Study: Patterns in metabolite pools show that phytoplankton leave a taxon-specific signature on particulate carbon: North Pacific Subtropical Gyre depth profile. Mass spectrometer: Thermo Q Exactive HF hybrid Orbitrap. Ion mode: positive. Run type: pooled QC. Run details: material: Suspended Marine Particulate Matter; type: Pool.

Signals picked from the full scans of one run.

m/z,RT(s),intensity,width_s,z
136.062,506,9.7e5,1,-
199.988,508,7.9e5,10,-
199.988,527,7.7e5,14,-
314.185,537,1.0e6,3,1
274.274,542,9.2e5,4,1
136.062,546,8.3e5,1,-
122.547,563,1.0e7,434,-
123.049,565,1.1e6,386,-
199.988,592,1.6e6,3,-
156.991,592,7.8e5,1,-
269.211,606,3.5e6,3,1
325.237,612,1.7e6,3,1
111.021,620,8.7e5,3,-
242.284,627,1.8e6,25,1
321.243,629,9.6e5,3,1
199.988,634,8.1e5,5,-
313.144,657,1.4e6,3,1
242.284,668,1.1e7,4,1
270.279,702,3.7e6,3,1
130.533,702,1.3e6,424,-
435.411,851,8.0e5,3,1
118.065,877,3.0e6,901,1
